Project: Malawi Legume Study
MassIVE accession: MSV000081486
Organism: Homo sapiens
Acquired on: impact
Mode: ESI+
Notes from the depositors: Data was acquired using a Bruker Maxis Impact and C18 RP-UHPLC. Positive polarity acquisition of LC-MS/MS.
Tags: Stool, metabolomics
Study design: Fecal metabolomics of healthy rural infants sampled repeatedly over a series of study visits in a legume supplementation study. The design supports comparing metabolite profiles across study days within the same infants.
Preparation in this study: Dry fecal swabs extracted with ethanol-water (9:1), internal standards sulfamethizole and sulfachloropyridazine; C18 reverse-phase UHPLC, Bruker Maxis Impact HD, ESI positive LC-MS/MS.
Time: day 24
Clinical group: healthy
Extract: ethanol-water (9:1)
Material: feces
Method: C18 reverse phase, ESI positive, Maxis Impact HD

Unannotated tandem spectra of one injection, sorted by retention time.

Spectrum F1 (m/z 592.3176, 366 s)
tall (50-100%): 301.155
medium (10-50%): 180.103 303.172 302.160 304.172 592.324
short (0-10%): 181.105 343.164 299.142 466.238

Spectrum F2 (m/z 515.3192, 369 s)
tall (50-100%): 515.320
medium (10-50%): 459.251
short (0-10%): 186.053 352.406 496.344 131.001 199.033 383.316 184.072 313.208

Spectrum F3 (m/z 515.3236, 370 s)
tall (50-100%): 515.322
short (0-10%): 459.243 387.341 377.282 512.811 184.075 104.107 307.134 456.768 476.255

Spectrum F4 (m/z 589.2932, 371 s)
tall (50-100%): 301.155
medium (10-50%): 180.103 299.142 303.169 343.167 466.234 304.178
short (0-10%): 302.158 286.130 140.067

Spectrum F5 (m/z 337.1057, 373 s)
tall (50-100%): 337.106
short (0-10%): 301.167 324.137 240.054 285.109 290.057 254.068 77.007 136.910 216.123

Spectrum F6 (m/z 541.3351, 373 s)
tall (50-100%): 449.139 239.098 538.403 180.100 539.256 521.455 290.855 130.086 140.067 403.181

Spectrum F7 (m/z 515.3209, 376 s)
tall (50-100%): 515.319
short (0-10%): 130.046 439.288 361.729 512.277 356.984 386.292 185.075 336.180 434.531

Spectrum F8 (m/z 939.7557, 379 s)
tall (50-100%): 639.488
medium (10-50%): 357.232 339.222 640.491 375.243 345.238
short (0-10%): 641.493 321.212 358.235 340.226

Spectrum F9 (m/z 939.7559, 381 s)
tall (50-100%): 639.489
medium (10-50%): 357.232 339.222 640.492 375.242 321.211
short (0-10%): 641.495 345.238 358.236 340.225

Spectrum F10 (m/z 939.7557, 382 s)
tall (50-100%): 639.488
medium (10-50%): 357.232 640.491 339.222 375.243 345.238
short (0-10%): 641.495 321.210 358.236 340.225

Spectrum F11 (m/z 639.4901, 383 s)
tall (50-100%): 357.232 639.488 339.222
medium (10-50%): 375.244 358.236 340.227 321.211
short (0-10%): 376.247 343.210 359.234

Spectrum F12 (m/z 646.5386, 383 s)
tall (50-100%): 346.273
medium (10-50%): 345.237 347.276
short (0-10%): 323.259 348.266

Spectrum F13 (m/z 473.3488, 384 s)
tall (50-100%): 473.349
short (0-10%): 265.251 340.227 357.239 261.050 441.980 143.123 393.175 437.341 470.332

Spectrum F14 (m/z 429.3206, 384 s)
tall (50-100%): 429.321
medium (10-50%): 427.360 357.222
short (0-10%): 358.236 340.225 265.245 427.319 339.222 325.130 401.245

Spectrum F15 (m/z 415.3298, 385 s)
tall (50-100%): 415.330
medium (10-50%): 357.233 339.215 321.223
short (0-10%): 373.075 326.669 86.033 357.187 362.270 336.252

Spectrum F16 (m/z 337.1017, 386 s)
tall (50-100%): 337.106
short (0-10%): 319.313 284.073 326.913 239.130 205.126 321.217 95.086 224.933 274.927

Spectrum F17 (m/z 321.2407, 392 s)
tall (50-100%): 321.238
short (0-10%): 89.062 134.103 169.073 275.162 84.962 293.016 308.201 95.087 177.025

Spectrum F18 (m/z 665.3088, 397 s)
tall (50-100%): 665.307
medium (10-50%): 663.463 605.296 524.503
short (0-10%): 599.980 121.102 437.182 518.271 184.072 225.057

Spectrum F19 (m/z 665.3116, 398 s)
tall (50-100%): 665.309
medium (10-50%): 663.464 524.501 525.507 605.289 523.473
short (0-10%): 145.050 263.009 522.539 562.145

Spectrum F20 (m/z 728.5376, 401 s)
tall (50-100%): 377.267 374.259
medium (10-50%): 374.762 551.399 378.271 551.901
short (0-10%): 337.208 243.143 375.262 552.403

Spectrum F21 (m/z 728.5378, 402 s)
tall (50-100%): 377.267
medium (10-50%): 374.258 374.764 378.269 551.902 551.394
short (0-10%): 375.264 552.400 337.204 243.145

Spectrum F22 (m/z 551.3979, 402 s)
tall (50-100%): 374.260 374.761
medium (10-50%): 375.265 337.210 243.141
short (0-10%): 374.210 371.239 375.762 149.011 112.027

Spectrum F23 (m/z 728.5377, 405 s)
tall (50-100%): 377.267
medium (10-50%): 374.260 374.762 551.399 378.271 551.899 337.207
short (0-10%): 375.262 552.401 197.121

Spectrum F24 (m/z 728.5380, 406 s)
tall (50-100%): 377.267
medium (10-50%): 374.260 374.761 551.398 378.271 551.900
short (0-10%): 337.206 375.263 552.398 206.127

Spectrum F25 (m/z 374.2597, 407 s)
tall (50-100%): 374.259
medium (10-50%): 337.205
short (0-10%): 149.012 263.233 338.205 131.000 197.120 337.277 95.087 167.023

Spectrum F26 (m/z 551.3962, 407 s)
tall (50-100%): 374.263 374.761
medium (10-50%): 375.263 337.211 206.127 372.737 133.099 121.034 197.120 376.251

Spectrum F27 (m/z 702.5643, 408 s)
tall (50-100%): 348.286 184.072
medium (10-50%): 377.269
short (0-10%): 349.293 378.276 185.073 335.194 563.514 564.502 619.326

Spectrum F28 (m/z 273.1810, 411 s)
tall (50-100%): 273.178
medium (10-50%): 230.154 271.322 96.093
short (0-10%): 255.160 107.081 241.144 248.229 230.218 95.084

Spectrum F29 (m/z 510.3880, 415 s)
tall (50-100%): 142.027
medium (10-50%): 369.354 161.138
short (0-10%): 370.358 109.101 144.030 371.360 95.087 367.331 244.221

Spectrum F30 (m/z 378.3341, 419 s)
tall (50-100%): 378.339
medium (10-50%): 329.200 140.069 109.098 359.341 176.065
short (0-10%): 162.009 311.186 118.090 95.086
